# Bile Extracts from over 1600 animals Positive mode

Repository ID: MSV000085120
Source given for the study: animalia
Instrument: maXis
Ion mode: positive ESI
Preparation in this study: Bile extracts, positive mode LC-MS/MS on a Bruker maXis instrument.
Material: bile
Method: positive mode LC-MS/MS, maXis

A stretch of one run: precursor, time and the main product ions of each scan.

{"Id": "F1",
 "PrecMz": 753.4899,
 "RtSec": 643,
 "m_z": [589.548,617.326,617.513,618.444,618.521,619.526,709.375,710.371,711.380,712.374],
 "height": [6,6,100,6,33,8,13,14,11,10]}

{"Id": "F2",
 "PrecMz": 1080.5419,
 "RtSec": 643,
 "m_z": [216.920,226.945,625.516,749.523,808.461,808.579,809.584,810.586,1077.286,1078.253],
 "height": [17,27,30,24,19,100,57,19,17,22]}

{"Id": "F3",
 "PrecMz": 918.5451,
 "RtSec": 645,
 "m_z": [146.976,158.961,226.950,294.932,599.509,600.507,723.496,750.513,782.572,783.562],
 "height": [21,33,100,13,11,12,16,9,51,23]}

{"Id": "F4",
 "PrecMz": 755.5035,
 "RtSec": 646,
 "m_z": [95.084,184.064,617.498,618.520,619.419,619.524,620.531,621.528,712.366,752.523],
 "height": [4,16,26,11,6,100,45,9,4,3]}

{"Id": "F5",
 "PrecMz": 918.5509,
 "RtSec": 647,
 "m_z": [146.979,158.959,226.949,294.929,577.518,599.485,600.495,723.490,782.561,783.576],
 "height": [23,32,100,8,9,13,12,14,25,7]}

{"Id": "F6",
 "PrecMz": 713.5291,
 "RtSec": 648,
 "m_z": [327.223,643.528,644.527,645.274,645.420,645.541,646.545,647.546,648.526,667.486],
 "height": [2,18,6,2,7,100,48,14,2,2]}

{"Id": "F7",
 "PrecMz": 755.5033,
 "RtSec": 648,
 "m_z": [158.960,184.070,617.514,619.349,619.404,619.524,620.433,620.527,621.535,711.384],
 "height": [13,17,26,6,6,100,4,42,14,6]}

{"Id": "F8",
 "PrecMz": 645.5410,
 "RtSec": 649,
 "m_z": [643.498,643.544,645.538],
 "height": [14,10,100]}

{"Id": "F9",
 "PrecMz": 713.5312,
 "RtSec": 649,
 "m_z": [643.510,643.544,644.541,645.349,645.385,645.543,646.432,646.545,647.548,711.410],
 "height": [5,3,2,2,2,100,3,42,12,2]}

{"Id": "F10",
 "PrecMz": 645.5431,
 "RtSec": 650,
 "m_z": [239.030,643.551,645.538],
 "height": [4,6,100]}

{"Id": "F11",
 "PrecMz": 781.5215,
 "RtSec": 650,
 "m_z": [146.979,184.071,577.512,599.500,645.387,645.542,646.543,647.554,723.501,724.514],
 "height": [31,23,8,14,5,100,40,9,6,5]}

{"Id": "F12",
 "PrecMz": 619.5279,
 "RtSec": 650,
 "m_z": [182.971,331.946,351.960,373.967,475.995,478.008,540.019,558.038,604.816,619.521],
 "height": [17,28,25,19,18,35,52,20,20,100]}

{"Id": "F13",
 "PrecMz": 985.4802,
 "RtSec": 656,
 "m_z": [158.961,226.951,294.934,295.939,362.913,442.872,645.552,723.496,782.555,783.532],
 "height": [39,100,11,4,7,4,4,7,10,5]}

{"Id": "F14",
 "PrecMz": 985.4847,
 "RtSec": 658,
 "m_z": [158.965,226.947,239.079,294.931,362.917,782.515,782.563,783.577,850.672,983.781],
 "height": [35,100,6,20,8,9,8,7,7,6]}

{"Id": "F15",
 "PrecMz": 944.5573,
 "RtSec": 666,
 "m_z": [146.976,226.949,603.532,625.519,626.521,749.457,749.510,750.512,808.583,809.581],
 "height": [53,31,17,40,17,16,42,19,100,37]}

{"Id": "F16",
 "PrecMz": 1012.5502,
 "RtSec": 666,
 "m_z": [146.978,226.953,625.505,626.510,749.459,749.500,808.446,808.579,809.588,810.589],
 "height": [38,32,19,13,22,17,14,100,33,15]}

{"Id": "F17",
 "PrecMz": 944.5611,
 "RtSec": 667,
 "m_z": [146.979,164.988,226.948,603.532,625.516,749.514,750.480,750.518,808.574,809.588],
 "height": [34,13,18,20,33,68,16,33,100,60]}

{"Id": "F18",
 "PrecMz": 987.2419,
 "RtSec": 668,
 "m_z": [146.974,158.959,226.949,294.937,723.462,782.545,783.590,985.090,985.219,987.242],
 "height": [12,40,100,7,8,22,10,7,50,41]}

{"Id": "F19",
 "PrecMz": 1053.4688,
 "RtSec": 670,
 "m_z": [158.950,226.949,294.908,294.941,362.928,430.916,723.479,782.569,783.579,808.579],
 "height": [10,100,8,13,18,7,13,28,18,10]}

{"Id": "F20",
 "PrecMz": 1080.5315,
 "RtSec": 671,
 "m_z": [146.980,226.944,625.521,749.514,750.506,808.495,808.578,809.577,810.563,876.537],
 "height": [16,12,13,27,17,14,100,50,15,13]}

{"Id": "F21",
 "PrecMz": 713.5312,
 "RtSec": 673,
 "m_z": [162.001,167.053,226.948,341.293,366.981,645.541,646.449,646.545,647.495,647.564],
 "height": [4,5,6,5,4,100,7,54,8,13]}

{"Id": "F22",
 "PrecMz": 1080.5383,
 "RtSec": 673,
 "m_z": [146.968,226.957,625.503,625.540,749.498,750.517,808.584,809.591,810.558,810.596],
 "height": [14,8,8,11,19,16,100,48,9,15]}

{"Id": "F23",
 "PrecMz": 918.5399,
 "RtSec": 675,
 "m_z": [146.976,158.958,226.950,599.509,600.486,723.435,723.496,782.561,783.532,783.570],
 "height": [28,39,100,13,8,8,16,32,10,16]}

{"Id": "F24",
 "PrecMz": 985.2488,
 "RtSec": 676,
 "m_z": [158.962,226.949,294.930,299.060,355.063,362.927,782.487,782.571,783.564,850.541],
 "height": [21,100,17,9,17,19,20,37,24,8]}

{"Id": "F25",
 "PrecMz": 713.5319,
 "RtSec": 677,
 "m_z": [226.949,342.316,645.427,645.540,646.561,647.557,711.440],
 "height": [8,4,13,100,50,16,5]}

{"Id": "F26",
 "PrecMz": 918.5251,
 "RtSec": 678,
 "m_z": [146.979,158.963,226.951,294.934,599.503,600.505,723.500,782.491,782.575,783.576],
 "height": [21,48,100,7,20,8,9,8,25,10]}

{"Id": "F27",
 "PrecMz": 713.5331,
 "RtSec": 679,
 "m_z": [158.960,207.030,226.943,329.223,341.279,643.525,645.545,646.551,647.547,648.556],
 "height": [7,5,8,6,5,8,100,29,13,5]}

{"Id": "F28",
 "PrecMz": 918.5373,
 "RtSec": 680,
 "m_z": [146.977,158.962,226.904,226.950,577.506,599.508,600.458,723.491,782.556,783.571],
 "height": [40,39,12,100,10,11,11,20,42,13]}

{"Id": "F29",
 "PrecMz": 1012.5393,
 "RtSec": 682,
 "m_z": [146.979,226.952,625.519,749.508,750.515,808.417,808.479,808.582,809.583,810.586],
 "height": [17,12,12,26,20,10,12,100,50,18]}

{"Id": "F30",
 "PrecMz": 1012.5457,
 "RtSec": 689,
 "m_z": [146.976,158.961,226.950,625.521,749.514,750.513,808.577,809.542,809.589,810.584],
 "height": [23,14,33,20,36,25,100,41,56,21]}
